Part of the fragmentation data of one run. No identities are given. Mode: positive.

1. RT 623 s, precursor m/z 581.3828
133.0860 (97)
144.0775 (85)
166.0898 (61)
177.1118 (100)
188.1053 (62)
210.1172 (29)
221.1403 (41)
232.1272 (32)
254.1427 (41)
331.1725 (27)
333.1871 (45)
375.2000 (44)
377.2148 (77)
421.2403 (58)
422.2370 (26)
485.3450 (29)
569.3096 (26)

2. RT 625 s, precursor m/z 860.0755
117.0895 (20)
133.0865 (100)
144.0762 (33)
166.0909 (46)
177.1140 (46)
188.1043 (21)
860.0857 (21)

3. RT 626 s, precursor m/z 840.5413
133.0862 (13)
134.0871 (4)
144.0794 (7)
166.0898 (6)
177.1125 (7)
188.1030 (5)
199.0958 (2)
210.1189 (4)
232.1267 (2)
333.1898 (4)
421.2396 (3)
789.4561 (3)
838.0645 (3)
838.5685 (3)
840.5405 (100)

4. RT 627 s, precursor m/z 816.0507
102.0673 (16)
117.0921 (14)
133.0867 (100)
134.0912 (18)
144.0765 (53)
161.1171 (17)
166.0899 (70)
177.1121 (67)
178.1180 (14)
184.0714 (20)
188.1022 (43)
199.1235 (12)
210.1167 (15)
221.1381 (39)
265.1663 (19)
314.2430 (17)
331.1713 (12)
336.2544 (14)
341.3358 (16)
377.2142 (45)
421.2391 (35)
816.0478 (39)

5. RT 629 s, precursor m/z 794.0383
117.0920 (12)
124.0809 (11)
131.0711 (13)
133.0854 (100)
144.0764 (43)
161.1202 (11)
166.0920 (44)
177.1128 (77)
188.1040 (30)
199.1241 (11)
210.1152 (26)
221.1380 (33)
232.1278 (19)
254.1402 (19)
265.1621 (13)
276.1544 (10)
333.1873 (20)
377.2149 (28)
421.2431 (12)
569.3020 (12)
789.4459 (10)
794.0329 (26)

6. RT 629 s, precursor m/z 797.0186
133.0875 (5)
134.0902 (1)
144.0779 (5)
166.0901 (4)
177.1116 (5)
188.1033 (4)
210.1183 (2)
221.1381 (2)
243.1221 (1)
254.1439 (1)
331.1753 (1)
333.1893 (3)
377.2143 (2)
419.2153 (1)
421.2366 (3)
794.0455 (3)
794.5432 (2)
795.0308 (1)
795.5115 (1)
797.0172 (100)

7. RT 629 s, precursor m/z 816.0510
133.0871 (100)
144.0792 (35)
166.0913 (49)
177.1124 (68)
184.0724 (19)
188.1043 (20)
254.1415 (19)
377.2117 (18)
774.5002 (31)
816.0518 (19)

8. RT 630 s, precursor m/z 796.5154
117.0918 (1)
133.0863 (6)
134.0903 (1)
144.0784 (4)
166.0894 (5)
177.1134 (6)
184.0739 (1)
188.1039 (3)
210.1199 (1)
232.1317 (2)
333.1842 (2)
358.2697 (1)
377.2138 (3)
419.2366 (1)
421.2487 (1)
465.2624 (1)
471.3342 (1)
595.3376 (1)
794.0229 (3)
794.5405 (2)
796.5158 (100)

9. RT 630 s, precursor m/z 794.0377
133.0857 (100)
134.0917 (18)
144.0751 (67)
155.1026 (15)
166.0900 (44)
175.0971 (14)
177.1121 (77)
184.0706 (12)
188.1031 (23)
210.1155 (17)
221.1385 (24)
232.1317 (17)
254.1438 (21)
289.1626 (12)
333.1886 (20)
336.2574 (15)
377.2097 (25)
421.2402 (20)
457.3059 (12)
463.2564 (15)
789.4339 (12)
794.0323 (27)

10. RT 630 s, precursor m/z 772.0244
117.0907 (12)
133.0856 (100)
144.0773 (62)
166.0912 (50)
175.0974 (13)
177.1130 (61)
178.1159 (13)
183.2091 (8)
188.1021 (30)
210.1192 (16)
221.1398 (17)
232.1288 (12)
254.1416 (8)
331.1725 (8)
333.1886 (20)
336.2574 (8)
377.2136 (22)
385.3663 (9)
421.2408 (25)
469.3459 (9)
557.4025 (8)
745.4384 (8)

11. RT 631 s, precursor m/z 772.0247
117.0896 (14)
131.0721 (9)
133.0866 (100)
134.0896 (11)
144.0769 (52)
155.0967 (9)
166.0901 (42)
175.0966 (12)
177.1109 (48)
188.1033 (27)
210.1181 (15)
221.1390 (23)
232.1303 (17)
333.1903 (19)
341.3434 (12)
377.2120 (27)
419.2271 (11)
421.2415 (20)
457.3142 (10)
465.2667 (15)
471.3310 (12)
772.0237 (21)

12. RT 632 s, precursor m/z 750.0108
117.0909 (14)
124.0801 (14)
133.0867 (97)
144.0767 (89)
146.0901 (14)
166.0908 (71)
175.0960 (13)
177.1121 (100)
188.1019 (75)
210.1168 (16)
221.1391 (37)
232.1305 (20)
254.1436 (29)
331.1710 (18)
333.1906 (24)
341.3362 (14)
358.2666 (13)
377.2134 (33)
421.2436 (25)
701.3905 (17)
745.4110 (15)
750.0079 (21)

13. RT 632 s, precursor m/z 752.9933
133.0874 (5)
144.0776 (6)
166.0898 (2)
175.0933 (1)
177.1119 (5)
188.1034 (2)
210.1150 (2)
221.1367 (1)
265.1633 (1)
333.1868 (2)
375.1947 (1)
377.2158 (3)
421.2373 (2)
457.3049 (1)
471.3373 (1)
745.4222 (2)
750.0044 (1)
750.5140 (1)
752.9900 (100)

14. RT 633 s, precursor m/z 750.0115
102.0680 (22)
117.0913 (19)
133.0863 (100)
144.0773 (67)
146.0963 (14)
155.0985 (15)
166.0903 (58)
177.1122 (78)
188.1035 (38)
210.1162 (21)
221.1405 (44)
232.1285 (18)
254.1408 (13)
265.1642 (13)
333.1854 (26)
377.2146 (34)
419.2273 (16)
421.2410 (24)
441.3169 (15)
465.2646 (16)
499.3634 (13)
750.0083 (14)

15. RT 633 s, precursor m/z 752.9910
133.0870 (5)
144.0765 (4)
166.0899 (3)
177.1125 (4)
188.1050 (3)
210.1209 (2)
221.1407 (1)
265.1677 (1)
287.1518 (1)
331.1686 (1)
333.1880 (1)
336.2509 (1)
376.1947 (1)
377.2154 (2)
421.2386 (1)
499.3595 (1)
571.4175 (1)
701.3918 (1)
745.4103 (1)
750.0076 (1)
750.5143 (1)
752.9904 (100)

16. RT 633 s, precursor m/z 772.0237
133.0860 (31)
144.0765 (42)
166.0911 (31)
177.1129 (100)
184.0747 (32)
210.1180 (22)
221.1399 (43)
232.1278 (24)
311.2906 (22)
377.2083 (25)
419.2230 (25)
463.2444 (23)
730.4745 (31)
730.9717 (19)

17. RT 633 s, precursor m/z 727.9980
113.0603 (9)
117.0920 (16)
133.0865 (100)
144.0778 (46)
155.0994 (10)
166.0903 (45)
175.0984 (10)
177.1128 (52)
178.1174 (10)
188.1025 (50)
210.1156 (20)
219.1258 (8)
221.1374 (35)
232.1257 (17)
254.1362 (14)
333.1888 (13)
377.2151 (29)
419.2253 (11)
421.2394 (21)
499.3555 (10)
701.3857 (12)
727.9911 (11)

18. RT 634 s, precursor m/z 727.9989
102.0675 (11)
133.0864 (100)
134.0891 (14)
144.0780 (49)
155.1004 (14)
166.0904 (45)
177.1122 (72)
178.1178 (10)
188.1028 (33)
210.1149 (16)
221.1375 (27)
232.1302 (14)
254.1417 (9)
333.1901 (21)
341.3428 (11)
377.2121 (36)
385.3635 (11)
419.2242 (12)
421.2390 (22)
499.3600 (11)
543.3924 (11)
727.9924 (13)

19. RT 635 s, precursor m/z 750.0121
133.0855 (100)
144.0764 (59)
166.0901 (30)
175.0999 (16)
177.1137 (93)
188.1033 (28)
210.1185 (22)
219.1331 (15)
221.1406 (27)
232.1295 (24)
254.1460 (17)
265.1647 (15)
287.1444 (15)
289.1634 (25)
377.2211 (28)
402.2999 (16)
421.2430 (44)
515.3511 (17)
708.9616 (17)
745.4246 (22)
747.5201 (36)
750.0040 (20)

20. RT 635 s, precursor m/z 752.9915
133.0885 (5)
144.0761 (8)
166.0896 (5)
177.1124 (6)
188.1050 (3)
210.1215 (4)
469.3531 (2)
701.3948 (2)
708.4663 (4)
752.9891 (100)

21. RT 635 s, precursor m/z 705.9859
124.0804 (25)
133.0867 (100)
134.0890 (12)
144.0770 (77)
155.1015 (21)
166.0894 (79)
177.1132 (93)
184.0753 (14)
188.1037 (57)
210.1163 (24)
221.1402 (42)
254.1426 (14)
331.1752 (13)
333.1883 (26)
375.1941 (14)
377.2183 (32)
421.2426 (29)
463.2485 (12)
469.3551 (16)
481.2657 (15)
655.3533 (13)
657.3669 (13)

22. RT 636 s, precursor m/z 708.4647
133.0853 (4)
144.0779 (4)
166.0907 (3)
177.1138 (2)
188.1046 (2)
210.1147 (2)
221.1358 (1)
243.1293 (1)
289.1638 (1)
333.1917 (2)
377.2138 (1)
419.2233 (1)
421.2406 (2)
471.3206 (1)
529.3701 (1)
701.3942 (1)
708.4639 (100)

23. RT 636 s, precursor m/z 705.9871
102.0682 (11)
117.0914 (12)
133.0873 (100)
144.0770 (69)
166.0900 (64)
175.1003 (13)
177.1135 (68)
188.1042 (28)
199.1261 (10)
210.1176 (17)
221.1394 (21)
232.1301 (9)
254.1428 (9)
333.1885 (23)
377.2158 (33)
419.2272 (11)
421.2397 (19)
463.2532 (10)
485.3461 (11)
499.3598 (12)
657.3638 (12)
701.3909 (10)

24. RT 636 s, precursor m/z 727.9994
124.0804 (14)
133.0870 (100)
144.0773 (69)
166.0894 (64)
175.1010 (14)
177.1125 (81)
178.1176 (18)
188.1049 (42)
210.1164 (32)
221.1412 (39)
232.1272 (17)
254.1433 (13)
333.1881 (54)
377.2135 (62)
399.2607 (17)
421.2411 (38)
457.3113 (19)
485.3466 (24)
657.3649 (15)
686.9484 (20)
701.3972 (15)
727.9973 (14)

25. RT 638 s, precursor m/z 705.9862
102.0681 (16)
117.0910 (19)
124.0806 (13)
133.0864 (86)
144.0779 (79)
166.0912 (74)
177.1125 (100)
184.0722 (13)
188.1032 (47)
210.1180 (28)
221.1385 (38)
232.1281 (16)
265.1652 (14)
333.1888 (31)
377.2150 (37)
421.2423 (30)
457.3119 (15)
485.3505 (13)
657.3706 (13)
701.3903 (18)
703.4969 (56)
705.9876 (17)

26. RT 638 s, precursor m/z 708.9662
117.0929 (1)
133.0865 (3)
144.0765 (5)
166.0901 (4)
177.1124 (3)
188.1037 (3)
210.1169 (2)
221.1387 (2)
232.1314 (1)
309.2771 (1)
333.1889 (1)
377.2170 (2)
378.2156 (1)
419.2265 (1)
421.2407 (2)
422.2419 (1)
457.2999 (1)
499.3591 (1)
701.3881 (1)
706.4808 (1)
708.9648 (100)

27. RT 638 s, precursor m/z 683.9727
133.0862 (100)
144.0775 (65)
155.1792 (13)
166.0895 (61)
175.0944 (21)
177.1135 (65)
188.1034 (53)
210.1164 (19)
221.1374 (40)
232.1263 (19)
265.1678 (12)
331.1738 (14)
333.1893 (23)
341.3461 (13)
377.2151 (52)
385.3647 (12)
419.2253 (19)
421.2417 (26)
457.3094 (14)
465.2669 (16)
471.3293 (14)
613.3413 (13)

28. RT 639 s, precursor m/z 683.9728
117.0921 (13)
133.0867 (100)
144.0770 (78)
166.0907 (46)
175.0957 (12)
177.1131 (70)
178.1166 (11)
188.1027 (38)
210.1164 (21)
221.1382 (21)
232.1303 (16)
265.1641 (12)
331.1762 (10)
333.1891 (30)
377.2158 (36)
419.2247 (16)
421.2391 (28)
443.3010 (15)
469.3490 (10)
613.3378 (12)
657.3677 (10)
680.4440 (10)

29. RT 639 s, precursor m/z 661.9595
133.0863 (84)
134.0883 (17)
144.0776 (56)
146.0901 (12)
166.0901 (58)
177.1123 (100)
178.1186 (12)
188.1033 (38)
210.1166 (21)
221.1388 (23)
232.1292 (14)
289.1603 (15)
309.1867 (14)
333.1902 (28)
375.1988 (13)
377.2138 (51)
378.2187 (15)
421.2387 (23)
613.3369 (29)
657.3647 (17)
659.4687 (38)

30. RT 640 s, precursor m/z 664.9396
133.0869 (5)
144.0764 (4)
166.0901 (4)
177.1132 (4)
178.1191 (1)
188.1026 (3)
221.1389 (1)
232.1320 (1)
333.1884 (1)
375.1973 (1)
377.2158 (3)
419.2262 (1)
421.2405 (2)
657.3615 (1)
664.9380 (100)

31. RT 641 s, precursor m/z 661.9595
133.0866 (100)
144.0780 (86)
166.0903 (48)
177.1132 (81)
188.1025 (34)
210.1154 (25)
221.1387 (21)
232.1307 (12)
333.1887 (28)
375.1963 (14)
377.2146 (48)
378.2172 (11)
421.2386 (29)
441.3199 (11)
455.3301 (11)
465.2687 (13)
513.3832 (11)
551.2976 (11)
657.3668 (18)
659.4682 (71)

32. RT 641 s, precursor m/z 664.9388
133.0863 (3)
144.0775 (5)
166.0903 (3)
177.1129 (3)
188.1044 (3)
221.1371 (1)
232.1330 (1)
254.1427 (1)
333.1865 (2)
377.2125 (2)
421.2412 (2)
428.3078 (1)
463.2437 (1)
639.3658 (1)
657.3647 (1)
664.9381 (100)

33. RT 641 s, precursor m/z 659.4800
102.0676 (19)
131.0694 (17)
133.0866 (100)
144.0775 (77)
155.0971 (21)
166.0901 (56)
177.1125 (90)
188.1027 (38)
199.1230 (13)
210.1191 (23)
221.1382 (38)
232.1296 (12)
265.1650 (15)
309.1911 (14)
333.1918 (29)
377.2133 (31)
419.2278 (15)
421.2420 (31)
457.3095 (13)
463.2549 (15)
471.3251 (14)
657.3658 (30)

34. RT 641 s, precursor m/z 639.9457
133.0861 (95)
144.0779 (79)
146.0958 (14)
166.0907 (69)
177.1130 (100)
188.1013 (31)
210.1166 (20)
221.1357 (16)
232.1289 (22)
265.1646 (16)
289.1664 (13)
311.2948 (12)
331.1716 (14)
333.1877 (24)
375.1972 (16)
377.2159 (31)
419.2225 (12)
421.2424 (24)
463.2492 (17)
499.3601 (12)
557.3979 (12)
613.3375 (20)

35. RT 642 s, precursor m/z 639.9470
102.0685 (13)
133.0866 (100)
134.0909 (9)
144.0772 (49)
166.0906 (45)
177.1127 (68)
178.1167 (13)
188.1031 (29)
210.1174 (15)
221.1407 (18)
232.1272 (13)
254.1417 (13)
265.1668 (10)
289.1606 (14)
333.1883 (21)
377.2165 (32)
419.2276 (23)
421.2411 (22)
443.3012 (10)
513.3737 (10)
523.2676 (12)
613.3411 (10)

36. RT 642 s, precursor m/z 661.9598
113.0582 (11)
117.0920 (16)
133.0858 (100)
144.0775 (46)
166.0903 (51)
177.1121 (57)
188.1065 (43)
199.0944 (11)
210.1167 (14)
221.1384 (22)
232.1295 (13)
289.1649 (11)
333.1894 (37)
375.2018 (11)
377.2153 (34)
378.2121 (13)
419.2273 (23)
421.2397 (23)
444.3094 (14)
499.3547 (14)
527.3005 (12)
659.4688 (80)

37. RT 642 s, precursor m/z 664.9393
133.0880 (6)
144.0780 (7)
166.0901 (6)
177.1145 (4)
188.1042 (4)
221.1367 (2)
333.1875 (4)
377.2089 (2)
421.2378 (3)
664.9390 (100)

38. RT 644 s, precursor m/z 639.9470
102.0679 (20)
133.0860 (100)
134.0882 (20)
144.0773 (73)
166.0904 (64)
177.1138 (74)
188.1029 (55)
210.1195 (21)
221.1394 (39)
232.1272 (13)
333.1895 (27)
375.2007 (24)
377.2151 (47)
378.2119 (22)
413.2801 (14)
419.2324 (16)
421.2394 (27)
613.3458 (16)

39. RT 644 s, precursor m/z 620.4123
124.0788 (1)
133.0867 (4)
144.0772 (3)
155.1003 (1)
166.0904 (3)
177.1128 (4)
188.1021 (1)
210.1174 (1)
221.1412 (1)
333.1902 (1)
334.1937 (1)
376.2115 (1)
377.2181 (2)
421.2392 (2)
422.2420 (1)
441.3132 (1)
513.3843 (1)
613.3440 (1)
620.4114 (100)

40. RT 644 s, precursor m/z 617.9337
124.0805 (14)
133.0868 (75)
144.0781 (57)
155.0982 (12)
166.0895 (60)
177.1120 (100)
178.1171 (15)
188.1032 (22)
210.1173 (29)
221.1394 (32)
243.1225 (13)
333.1892 (26)
375.1991 (12)
377.2152 (37)
419.2254 (13)
421.2425 (20)
427.3023 (12)
463.2531 (14)
569.3101 (12)
613.3439 (22)
614.3395 (12)
615.4464 (55)

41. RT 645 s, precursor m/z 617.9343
133.0864 (100)
144.0764 (78)
166.0905 (56)
177.1123 (100)
178.1165 (13)
188.1042 (46)
210.1181 (13)
221.1399 (24)
287.1459 (11)
289.1623 (15)
333.1917 (26)
334.1892 (12)
377.2137 (45)
419.2277 (12)
421.2430 (38)
455.3352 (15)
551.2909 (11)
569.3166 (11)
570.3271 (11)
613.3443 (36)
615.4440 (34)

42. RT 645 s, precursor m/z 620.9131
133.0868 (5)
144.0778 (5)
166.0900 (4)
175.1050 (1)
177.1130 (5)
188.1047 (1)
221.1405 (2)
232.1298 (1)
333.1865 (3)
377.2167 (2)
419.2269 (1)
421.2413 (3)
501.3432 (1)
557.4042 (1)
569.3174 (1)
613.3434 (2)
614.3342 (1)
618.4420 (1)
620.9127 (100)

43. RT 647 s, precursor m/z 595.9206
102.0677 (11)
133.0873 (70)
134.0874 (14)
144.0775 (63)
166.0915 (51)
177.1119 (100)
178.1137 (11)
188.1036 (27)
221.1430 (21)
243.1220 (16)
289.1678 (11)
333.1890 (30)
375.1974 (15)
377.2151 (38)
421.2398 (28)
469.3537 (21)
499.3580 (12)
513.3970 (14)
523.2677 (10)
525.2864 (13)
527.3914 (12)
569.3128 (18)

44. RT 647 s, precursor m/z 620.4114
133.0871 (2)
144.0782 (4)
232.1286 (3)
377.2091 (2)
618.5928 (2)
620.4099 (100)

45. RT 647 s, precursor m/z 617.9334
133.0880 (77)
144.0764 (100)
166.0908 (32)
177.1109 (79)
283.2610 (33)
333.1926 (27)
377.2166 (65)
615.4450 (27)

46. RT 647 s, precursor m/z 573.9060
131.0722 (17)
133.0864 (94)
144.0777 (100)
155.0997 (20)
166.0894 (55)
177.1120 (90)
188.1030 (51)
221.1381 (21)
232.1286 (31)
254.2483 (25)
267.2809 (43)
268.2811 (25)
308.2943 (27)
321.3267 (67)
333.1836 (44)
377.2109 (46)
421.2379 (26)
422.2432 (19)
525.2805 (40)
569.3146 (38)
570.3174 (19)
571.4157 (37)

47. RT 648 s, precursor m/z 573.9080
102.0672 (27)
133.0863 (100)
144.0782 (93)
166.0905 (45)
177.1126 (99)
178.1149 (16)
188.1031 (53)
210.1166 (21)
221.1407 (25)
254.2484 (20)
267.2818 (42)
289.1651 (14)
321.3249 (36)
333.1877 (29)
377.2128 (41)
413.2904 (18)
419.2238 (25)
421.2414 (18)
515.3593 (15)
551.3095 (15)
569.3205 (39)
571.4209 (21)

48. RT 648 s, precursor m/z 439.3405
438.5024 (3)
439.3400 (100)
439.5056 (3)

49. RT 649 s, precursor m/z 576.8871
133.0868 (6)
144.0769 (5)
166.0919 (4)
177.1120 (4)
188.1053 (3)
221.1400 (3)
267.2787 (3)
268.2863 (2)
289.1649 (2)
321.3282 (3)
333.1914 (1)
334.1937 (2)
375.1946 (2)
377.2162 (4)
378.2175 (1)
421.2449 (2)
499.3593 (2)
525.2890 (2)
569.3213 (3)
570.3228 (2)
574.5695 (8)
576.8875 (100)

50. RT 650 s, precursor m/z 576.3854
133.0855 (6)
144.0765 (5)
166.0903 (2)
177.1131 (4)
188.1018 (2)
199.0973 (1)
221.1394 (1)
267.2808 (2)
287.1453 (1)
289.1631 (1)
308.2935 (2)
321.3250 (2)
322.3259 (1)
333.1934 (3)
377.2143 (2)
421.2393 (2)
499.3594 (1)
525.2855 (1)
569.3131 (2)
570.3168 (1)
574.5660 (9)
576.3839 (100)

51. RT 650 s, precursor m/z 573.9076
133.0874 (71)
144.0788 (100)
166.0915 (21)
177.1135 (67)
178.1144 (14)
188.1024 (25)
221.1393 (35)
254.2536 (16)
267.2802 (35)
308.2958 (19)
321.3257 (21)
333.1891 (20)
375.1959 (17)
377.2147 (42)
399.2675 (15)
413.2994 (14)
421.2401 (32)
471.3245 (14)
525.2892 (14)
569.3128 (20)
570.3133 (18)
571.4169 (18)

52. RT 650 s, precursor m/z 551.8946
133.0869 (100)
144.0783 (48)
166.0918 (35)
177.1121 (70)
178.1169 (17)
188.1045 (34)
221.1398 (13)
267.2823 (18)
295.3106 (11)
333.1927 (13)
377.2169 (24)
419.2251 (11)
421.2419 (21)
463.2550 (13)
465.2653 (12)
485.3557 (12)
513.3804 (14)
525.2855 (28)
529.3712 (14)
548.5414 (26)
549.5552 (16)

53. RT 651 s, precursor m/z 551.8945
117.0913 (27)
133.0872 (90)
144.0774 (47)
166.0907 (32)
177.1123 (100)
188.1042 (22)
221.1396 (25)
265.1638 (19)
267.2807 (28)
289.1610 (26)
331.1723 (16)
333.1879 (40)
375.2021 (31)
377.2131 (52)
421.2397 (28)
441.3202 (17)
481.2656 (27)
507.2853 (19)
525.2897 (20)
548.5473 (33)
549.5540 (51)

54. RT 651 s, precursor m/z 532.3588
133.0852 (6)
144.0765 (7)
177.1130 (3)
221.1395 (3)
289.1649 (3)
333.1855 (3)
499.3637 (3)
525.2874 (3)
532.3576 (100)

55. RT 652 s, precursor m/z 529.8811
133.0854 (100)
144.0778 (84)
146.0982 (23)
166.0891 (69)
177.1109 (92)
188.1027 (37)
221.1368 (28)
333.1921 (33)
377.2144 (35)
525.2852 (51)
527.3924 (52)

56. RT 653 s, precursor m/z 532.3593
133.0867 (5)
144.0777 (5)
166.0899 (4)
177.1123 (7)
210.1178 (2)
221.1383 (3)
333.1917 (3)
377.2145 (4)
419.2182 (2)
421.2382 (2)
471.3321 (2)
501.3441 (2)
525.2875 (4)
526.2924 (3)
532.3591 (100)

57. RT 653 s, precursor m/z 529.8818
133.0870 (100)
144.0782 (75)
166.0914 (75)
177.1120 (84)
178.1143 (21)
188.1058 (33)
221.1375 (31)
227.1287 (16)
265.1677 (17)
333.1862 (24)
377.2118 (30)
419.2246 (22)
421.2402 (33)
443.2979 (15)
465.2606 (15)
481.2624 (22)
525.2886 (46)
527.3837 (19)

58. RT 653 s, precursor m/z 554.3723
133.0896 (4)
144.0780 (10)
166.0909 (8)
177.1134 (11)
421.2374 (7)
475.2967 (4)
525.2869 (5)
554.3719 (100)

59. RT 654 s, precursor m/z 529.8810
133.0865 (100)
144.0787 (39)
155.0979 (25)
166.0921 (29)
177.1111 (55)
221.1404 (24)
377.2158 (33)
419.2198 (24)
421.2439 (35)
525.2860 (52)
527.3920 (33)

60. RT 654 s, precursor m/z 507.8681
133.0847 (100)
144.0775 (55)
166.0889 (25)
177.1132 (71)
221.1372 (25)
265.1771 (26)
333.1866 (21)
377.2144 (24)
421.2441 (25)
427.3033 (25)
437.2366 (25)
481.2632 (29)
499.3677 (22)

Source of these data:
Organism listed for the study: Homo sapiens
Acquired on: maXis
Preparation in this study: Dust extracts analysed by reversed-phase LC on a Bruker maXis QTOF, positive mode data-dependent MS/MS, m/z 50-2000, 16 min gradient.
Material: child mattress dust
Health: no asthma
Title: Mattress Dust
Accession: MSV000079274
